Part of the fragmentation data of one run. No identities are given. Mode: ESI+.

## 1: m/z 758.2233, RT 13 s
[65.9892,0.040] | [73.0475,0.335] | [91.0580,0.686] | [91.9297,0.086] | [91.9349,0.050] | [108.0473,0.046] | [149.0446,0.073] | [167.0557,0.460] | [184.0727,0.071] | [204.1135,0.049] | [225.0429,0.246] | [239.0945,0.226] | [281.0519,0.103] | [299.0622,1.000] | [299.0945,0.087] | [299.2994,0.051] | [300.0626,0.074] | [344.9752,0.110] | [355.0714,0.095] | [359.0294,0.375] | [360.0323,0.055] | [415.0363,0.107] | [427.1017,0.050] | [429.0892,0.229] | [432.2202,0.054] | [460.1223,0.053] | [503.1062,0.202] | [533.3423,0.052] | [658.3387,0.049]

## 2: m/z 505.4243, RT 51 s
[59.0612,1.000] | [89.0604,0.020] | [91.9300,0.056] | [102.1281,0.044] | [164.9200,0.028] | [239.8082,0.024] | [443.4930,0.020] | [505.4226,0.366]

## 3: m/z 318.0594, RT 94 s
[70.0658,0.021] | [72.0816,0.021] | [86.0970,0.022] | [91.9313,0.022] | [147.0769,0.028] | [169.0557,0.024] | [183.0708,0.023] | [187.0670,0.021] | [213.0520,0.022] | [231.0558,1.000] | [231.0794,0.032] | [232.0593,0.175] | [233.0604,0.024] | [243.0559,0.126] | [261.0655,0.026] | [271.0501,0.036] | [289.0614,0.918] | [289.0936,0.034] | [290.0649,0.218] | [318.0593,0.714]

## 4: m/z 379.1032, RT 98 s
[59.0612,1.000] | [60.0564,0.155] | [88.1127,0.524] | [89.1159,0.045]

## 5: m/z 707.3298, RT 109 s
[59.0613,0.033] | [152.0709,0.037] | [194.0814,0.059] | [210.1124,0.021] | [253.0950,0.025] | [373.1389,0.205] | [374.1429,0.028] | [388.1630,0.179] | [389.1675,0.030] | [403.1867,1.000] | [404.1910,0.168] | [492.2136,0.195] | [493.2180,0.041] | [508.2111,0.030] | [524.2393,0.161] | [525.2418,0.026] | [555.2588,0.092] | [556.2640,0.064] | [611.2507,0.050] | [643.2742,0.026]

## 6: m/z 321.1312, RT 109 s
[55.0549,0.011] | [59.0611,0.008] | [71.0498,0.012] | [83.0498,0.117] | [91.9304,0.014] | [113.0002,0.049] | [126.1278,0.012] | [127.0157,0.084] | [165.0312,0.049] | [179.0466,0.010] | [195.0419,0.261] | [196.0452,0.017] | [321.1310,1.000]

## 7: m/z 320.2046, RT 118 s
[59.0612,0.009] | [292.1728,0.016] | [304.1721,0.018] | [305.1806,0.025] | [320.2044,1.000]

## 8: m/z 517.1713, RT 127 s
[60.0816,0.053] | [102.1283,1.000] | [103.1315,0.096] | [195.0423,0.024] | [517.1735,0.732]

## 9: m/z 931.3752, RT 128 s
[195.0417,0.026] | [437.1938,0.101] | [517.1731,1.000] | [518.1765,0.141]

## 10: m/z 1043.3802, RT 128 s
[127.0158,0.047] | [249.0504,0.022] | [517.1733,1.000] | [518.1763,0.128] | [549.1993,0.727] | [550.2027,0.100]

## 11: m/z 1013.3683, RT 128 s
[487.1628,0.161] | [517.1733,1.000] | [518.1768,0.343] | [519.1869,0.287] | [520.1912,0.037] | [549.1993,0.311] | [550.2038,0.046]

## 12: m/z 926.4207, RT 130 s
[69.0341,0.020] | [83.0498,0.177] | [107.0861,0.050] | [113.0005,0.038] | [119.0859,0.440] | [127.0160,0.047] | [135.0806,0.149] | [165.0311,0.057] | [181.0263,0.106] | [189.0313,0.053] | [195.0420,0.427] | [227.0476,0.028] | [281.1392,0.023] | [283.1099,0.021] | [313.1204,0.073] | [369.1830,0.081] | [415.2117,0.180] | [416.2171,0.032] | [439.1286,0.246] | [440.1328,0.027] | [495.1915,1.000] | [496.1955,0.169]

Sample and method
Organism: Homo sapiens
Mass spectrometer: Q-Exactive
Preparation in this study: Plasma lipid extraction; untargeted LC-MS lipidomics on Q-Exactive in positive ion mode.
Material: plasma
Clinical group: early-stage lung cancer
Method: positive mode LC-MS, Q-Exactive
Dataset: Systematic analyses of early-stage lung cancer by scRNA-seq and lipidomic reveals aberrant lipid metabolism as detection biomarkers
